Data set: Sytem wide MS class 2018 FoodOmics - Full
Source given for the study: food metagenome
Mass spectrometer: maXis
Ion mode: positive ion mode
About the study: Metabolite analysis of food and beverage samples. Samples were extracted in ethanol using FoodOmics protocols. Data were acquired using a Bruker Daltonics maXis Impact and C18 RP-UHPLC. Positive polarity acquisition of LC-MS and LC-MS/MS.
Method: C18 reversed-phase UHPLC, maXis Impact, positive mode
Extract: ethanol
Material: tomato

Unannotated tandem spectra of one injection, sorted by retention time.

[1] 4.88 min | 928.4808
strong (>30%): 928.480
medium (5-30%): 243.134 225.124 86.097
weak (<5%): 920.480 918.993 870.965 861.960 861.455 750.871 750.373 741.857 356.214 226.127 197.132 145.048

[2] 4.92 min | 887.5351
strong (>30%): 887.536
weak (<5%): 740.465 722.450 609.378 581.383 533.335 532.317 516.302 515.297 350.217 243.134 237.134 225.120 86.096

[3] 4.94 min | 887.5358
strong (>30%): 887.535
medium (5-30%): 532.324 515.300 243.136 237.133
weak (<5%): 356.221 350.217 225.122 86.097

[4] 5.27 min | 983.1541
strong (>30%): 983.154
medium (5-30%): 940.445 939.465 889.783 857.428 857.100 856.760 856.421 671.006 670.669 670.343 670.007 560.266 316.148 281.115 120.081
weak (<5%): 944.821 938.799 890.124 247.140 243.134

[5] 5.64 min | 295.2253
strong (>30%): 156.995 121.040 109.029
medium (5-30%): 293.084 252.043 251.037 158.001 94.042
weak (<5%): 278.245 158.994 122.041 111.046 109.100 93.035

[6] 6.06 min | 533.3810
strong (>30%): 533.383 531.367
medium (5-30%): 184.079
weak (<5%): 104.110

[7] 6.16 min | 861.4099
strong (>30%): 861.410
medium (5-30%): 262.226
weak (<5%): 699.357 538.312 439.700 354.279 353.270 261.226 163.061

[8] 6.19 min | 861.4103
strong (>30%): 861.409
medium (5-30%): 262.228 163.058
weak (<5%): 261.223

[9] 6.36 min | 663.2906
strong (>30%): 337.274
medium (5-30%): 338.279 234.976 229.047 173.021 155.011
weak (<5%): 401.057 339.277 309.012 291.008 98.984

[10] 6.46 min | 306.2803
strong (>30%): 306.279
medium (5-30%): 154.122 98.060
weak (<5%): 182.159

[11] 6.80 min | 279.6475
strong (>30%): 184.073 154.942 136.932 104.107
medium (5-30%): 244.022 240.102 240.033 228.979 216.978 210.970 198.968 192.956 190.964 185.077 180.955 172.950 167.024 166.063 163.014 162.946 149.013 139.031 131.002 125.000 118.921 112.993 95.088 86.098

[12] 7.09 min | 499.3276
strong (>30%): 184.073
medium (5-30%): 497.346 496.340 459.250 339.289 185.075 125.001 104.107
weak (<5%): 460.253 379.278 313.276 164.934 86.097

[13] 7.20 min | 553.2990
strong (>30%): 553.299
medium (5-30%): 463.220 377.263 198.975
weak (<5%): 476.222 464.227 419.279 199.026

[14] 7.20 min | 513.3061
strong (>30%): 339.290
medium (5-30%): 340.293 184.074 173.021 155.011 98.984
weak (<5%): 511.344 510.350 341.297 337.275 265.249 263.234 247.241 247.056 245.229 185.076 149.134 135.115 124.998 121.101 111.118 109.102 107.085 104.109 97.102 95.087 83.087 81.071

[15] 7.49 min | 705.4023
strong (>30%): 705.403
medium (5-30%): 543.353
weak (<5%): 544.349 342.303 267.271

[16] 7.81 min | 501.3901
strong (>30%): 501.392
medium (5-30%): 498.355 333.279

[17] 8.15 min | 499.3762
strong (>30%): 499.378 497.279
medium (5-30%): 497.360 442.223 441.217

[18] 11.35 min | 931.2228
strong (>30%): 931.222 929.223
weak (<5%): 357.062 216.922

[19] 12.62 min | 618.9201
strong (>30%): 616.582 615.578 540.003 477.987
medium (5-30%): 558.026 436.940 226.952 195.971

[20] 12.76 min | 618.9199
strong (>30%): 616.586 615.598 558.017 540.004 477.990 413.976 158.961
medium (5-30%): 393.972
